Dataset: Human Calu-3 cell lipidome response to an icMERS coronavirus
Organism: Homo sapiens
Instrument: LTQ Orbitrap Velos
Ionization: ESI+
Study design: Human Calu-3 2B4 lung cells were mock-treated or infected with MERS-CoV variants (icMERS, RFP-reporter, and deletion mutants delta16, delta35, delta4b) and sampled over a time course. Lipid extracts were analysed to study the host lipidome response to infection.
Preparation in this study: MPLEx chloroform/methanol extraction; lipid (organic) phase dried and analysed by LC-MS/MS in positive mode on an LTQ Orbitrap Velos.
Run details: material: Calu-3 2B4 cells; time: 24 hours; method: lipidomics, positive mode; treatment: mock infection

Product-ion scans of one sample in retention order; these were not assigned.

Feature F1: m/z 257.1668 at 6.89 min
-----
169.147|204
175.130|282
185.117|242
197.061|362
199.003|107
215.075|218
221.142|126
229.144|186
239.092|999
240.080|209
-----

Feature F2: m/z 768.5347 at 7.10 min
-----
376.337|363
393.272|999
465.236|782
485.390|290
583.504|235
670.587|849
709.313|235
711.479|230
750.669|447
751.566|605
-----

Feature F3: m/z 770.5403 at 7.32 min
-----
394.224|679
395.279|624
465.201|225
612.424|270
673.653|344
678.791|218
726.640|366
751.963|240
752.959|999
753.644|545
-----

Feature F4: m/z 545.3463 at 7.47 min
-----
170.090|926
318.299|262
376.408|999
377.339|320
457.508|209
485.497|642
487.445|484
510.228|209
527.351|582
528.309|582
-----

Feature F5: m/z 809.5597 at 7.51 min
-----
207.976|557
434.268|999
623.584|310
624.733|323
723.735|588
725.184|337
766.244|519
773.672|576
791.211|533
792.270|580
-----

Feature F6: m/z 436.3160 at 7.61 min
-----
351.186|51
376.245|419
377.252|999
378.327|434
391.390|41
418.310|260
419.313|196
-----

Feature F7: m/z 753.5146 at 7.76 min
-----
376.286|610
377.265|999
378.256|595
-----

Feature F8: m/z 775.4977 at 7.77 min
-----
398.241|602
399.244|999
400.246|570
-----

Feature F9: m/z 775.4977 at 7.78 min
-----
398.268|507
399.260|999
400.268|596
-----

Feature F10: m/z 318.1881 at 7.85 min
-----
113.060|999
145.987|302
149.058|333
181.215|300
199.168|379
234.123|507
234.162|309
262.117|393
300.195|320
301.217|690
-----

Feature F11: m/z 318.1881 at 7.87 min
-----
112.992|250
263.043|310
300.296|200
301.202|999
-----

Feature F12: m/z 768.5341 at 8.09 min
-----
376.409|731
393.447|999
627.684|146
670.630|194
720.628|102
746.828|139
749.054|98
750.982|370
751.642|661
768.536|152
-----

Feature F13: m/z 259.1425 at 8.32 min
-----
137.002|126
149.031|194
175.089|100
189.127|91
201.068|160
203.086|472
215.112|135
217.015|999
231.234|147
241.112|797
-----

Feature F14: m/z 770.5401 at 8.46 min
-----
465.258|641
487.313|644
538.460|511
641.442|454
673.688|523
684.152|424
685.936|544
698.561|467
712.039|354
753.560|999
-----

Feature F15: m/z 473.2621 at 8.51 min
-----
371.265|120
374.264|897
376.390|85
397.224|110
413.224|268
415.293|207
417.361|354
429.347|103
455.169|999
456.237|510
-----

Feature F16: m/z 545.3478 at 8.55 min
-----
170.102|256
376.336|151
413.491|180
451.411|178
461.118|277
485.446|554
487.390|291
513.594|157
527.381|999
528.335|364
-----

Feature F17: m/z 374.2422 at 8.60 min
-----
373.203|10
373.260|133
373.324|9
374.243|999
374.341|8
-----

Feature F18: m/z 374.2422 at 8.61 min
-----
263.019|41
319.120|999
356.336|132
357.233|67
-----

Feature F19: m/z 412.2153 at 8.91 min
-----
328.257|253
329.238|238
330.168|124
337.319|129
338.260|247
351.336|108
353.363|124
393.453|332
394.372|999
395.369|389
-----

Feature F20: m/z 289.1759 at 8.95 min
-----
87.989|103
106.067|319
149.085|136
229.186|98
231.117|111
233.082|114
243.156|122
261.188|101
271.157|999
272.179|103
-----

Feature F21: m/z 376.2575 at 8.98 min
-----
209.086|113
275.289|41
292.293|47
293.219|999
302.249|444
319.151|242
320.213|428
357.426|42
358.345|852
359.259|57
-----

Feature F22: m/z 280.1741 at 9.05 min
-----
88.960|371
145.006|739
150.918|214
206.067|42
207.015|160
245.202|248
261.156|48
262.249|263
263.177|999
-----

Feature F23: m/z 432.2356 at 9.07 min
-----
279.184|47
320.977|175
322.928|74
375.169|294
376.243|999
377.250|134
387.331|310
414.346|112
415.280|504
-----

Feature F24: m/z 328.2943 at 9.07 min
-----
105.033|329
149.060|308
150.063|237
179.104|523
180.108|466
205.086|654
206.089|999
239.160|126
240.165|230
310.151|622
-----

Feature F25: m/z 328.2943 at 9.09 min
-----
150.041|135
180.105|134
205.082|584
206.035|812
240.212|417
251.054|193
253.007|194
284.208|147
310.191|999
311.193|536
-----

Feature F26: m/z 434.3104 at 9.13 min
-----
147.117|142
244.997|384
249.158|98
321.029|122
350.243|340
376.258|999
377.091|190
378.095|100
416.289|466
434.316|360
-----

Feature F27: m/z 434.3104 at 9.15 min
-----
322.115|98
323.031|111
374.436|72
375.403|99
376.299|745
377.069|72
378.153|214
402.205|92
416.344|999
417.417|177
-----

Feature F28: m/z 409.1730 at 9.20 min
-----
308.287|62
326.235|160
327.175|364
336.203|274
349.303|129
390.356|196
391.268|628
392.246|999
393.323|89
394.360|237
-----

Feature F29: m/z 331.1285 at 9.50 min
-----
149.009|75
174.932|686
227.039|119
231.054|414
252.944|134
255.022|88
271.246|157
273.109|65
275.032|999
313.196|366
-----

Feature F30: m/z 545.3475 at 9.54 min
-----
128.953|338
260.981|235
302.996|232
323.103|477
333.101|334
412.867|207
428.148|216
446.155|310
485.338|411
511.269|999
-----

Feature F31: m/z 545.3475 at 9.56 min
-----
446.301|422
469.372|365
471.419|273
485.515|362
487.542|445
510.265|372
511.156|373
527.370|545
528.233|999
536.916|276
-----

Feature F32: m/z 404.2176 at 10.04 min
-----
102.043|298
128.952|411
172.069|453
218.039|424
316.320|417
332.158|506
347.071|999
349.062|777
376.260|962
390.092|412
-----

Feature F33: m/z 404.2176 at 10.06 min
-----
154.193|133
320.289|196
321.290|140
332.333|274
345.263|98
349.143|120
368.365|112
376.376|414
386.321|999
387.291|525
-----

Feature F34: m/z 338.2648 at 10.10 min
-----
278.319|111
279.330|167
280.229|122
296.132|96
302.331|85
303.380|131
306.351|105
310.373|107
320.234|999
321.368|416
-----

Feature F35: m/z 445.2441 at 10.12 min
-----
91.077|335
101.893|361
128.954|999
177.176|427
305.105|361
315.114|425
327.027|365
341.017|520
343.838|455
360.249|374
-----

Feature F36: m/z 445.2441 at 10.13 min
-----
277.173|78
307.250|64
325.348|53
340.976|99
360.336|102
371.289|58
385.117|80
427.348|267
429.019|999
436.681|68
-----

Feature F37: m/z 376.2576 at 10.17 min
-----
209.092|94
291.185|102
292.187|102
293.190|999
302.173|477
319.150|215
320.152|477
331.383|78
358.273|776
359.302|93
-----

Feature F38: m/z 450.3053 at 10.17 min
-----
95.051|61
104.913|54
173.195|56
207.262|57
239.725|60
308.196|651
334.671|57
355.191|96
374.243|504
392.254|999
-----

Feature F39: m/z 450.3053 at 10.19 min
-----
390.153|49
392.253|999
393.152|73
394.083|138
432.377|141
433.351|57
-----

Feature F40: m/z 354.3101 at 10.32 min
-----
103.004|999
175.009|514
194.061|48
233.090|49
266.237|46
294.222|46
316.322|61
318.261|46
336.210|391
337.187|428
-----

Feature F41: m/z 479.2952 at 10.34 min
-----
377.278|112
392.360|999
395.208|154
419.322|166
421.385|237
423.254|193
434.361|202
460.682|172
461.413|445
462.349|348
-----

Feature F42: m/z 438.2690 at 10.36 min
-----
128.954|161
210.184|391
211.188|311
227.212|295
228.216|161
308.197|199
309.199|593
375.247|577
393.257|999
438.267|797
-----

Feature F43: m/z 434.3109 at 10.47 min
-----
147.117|82
148.120|90
244.997|287
266.185|366
308.197|207
321.028|100
350.196|91
350.243|999
376.258|340
378.093|97
-----

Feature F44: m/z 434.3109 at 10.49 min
-----
321.121|104
323.008|102
332.369|213
350.362|999
376.315|285
378.262|198
402.342|175
416.383|326
417.293|200
425.514|84
-----

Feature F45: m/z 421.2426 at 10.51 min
-----
319.150|999
337.191|227
375.292|103
376.285|623
-----

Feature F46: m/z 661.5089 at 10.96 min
-----
474.408|184
522.384|999
549.356|78
587.427|52
643.497|623
-----

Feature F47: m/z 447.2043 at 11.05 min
-----
85.071|59
141.041|131
289.090|191
300.795|41
307.217|95
353.186|553
391.165|999
429.276|279
430.306|91
431.162|175
-----

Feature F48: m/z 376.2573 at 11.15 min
-----
209.075|123
291.225|135
292.171|243
293.173|999
302.167|477
306.258|143
318.240|436
320.219|171
358.274|751
359.239|197
-----

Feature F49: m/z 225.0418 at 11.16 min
-----
105.033|320
105.069|43
109.101|60
184.889|55
207.174|52
208.032|113
209.028|999
211.008|172
-----

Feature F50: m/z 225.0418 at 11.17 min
-----
105.073|137
111.112|55
123.059|62
151.102|119
179.143|141
183.161|64
207.130|718
208.078|137
208.965|999
211.039|162
-----

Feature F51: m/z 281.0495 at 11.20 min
-----
165.148|43
179.159|43
245.206|396
246.194|178
262.209|99
263.195|999
264.188|379
-----

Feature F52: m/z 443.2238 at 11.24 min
-----
323.343|551
343.184|317
358.204|427
383.384|865
385.163|469
387.032|480
397.311|739
411.374|333
425.467|999
426.389|728
-----

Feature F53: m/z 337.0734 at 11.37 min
-----
149.063|119
215.105|69
235.164|77
263.229|67
277.138|147
279.107|122
291.192|57
301.376|80
309.334|60
319.225|999
-----

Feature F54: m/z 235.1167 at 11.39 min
-----
97.018|276
113.019|146
134.998|493
151.020|100
165.067|166
175.081|210
179.038|393
189.155|140
193.010|182
217.134|999
-----

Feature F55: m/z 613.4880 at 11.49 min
-----
318.219|999
356.170|146
357.099|163
358.014|252
553.534|303
554.322|168
555.605|145
568.545|269
595.398|426
596.269|408
-----

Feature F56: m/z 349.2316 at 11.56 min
-----
199.189|180
233.137|78
291.216|139
293.143|379
303.370|88
313.328|143
321.250|139
325.949|75
331.315|999
332.212|214
-----

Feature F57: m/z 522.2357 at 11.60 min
-----
413.852|45
449.179|999
462.412|207
464.331|116
466.255|98
467.221|44
478.305|116
504.254|543
505.371|437
513.493|108
-----

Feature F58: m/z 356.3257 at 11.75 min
-----
233.181|249
256.203|183
281.237|106
282.234|162
300.258|313
311.334|130
318.341|175
320.348|127
338.280|999
339.202|328
-----

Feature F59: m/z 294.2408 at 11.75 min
-----
107.085|301
125.096|197
133.101|225
151.111|602
152.107|199
161.132|222
170.117|293
249.220|210
277.215|999
294.240|543
-----

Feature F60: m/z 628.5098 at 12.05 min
-----
140.042|68
474.456|45
489.454|200
490.495|42
515.465|46
516.464|999
517.458|143
-----
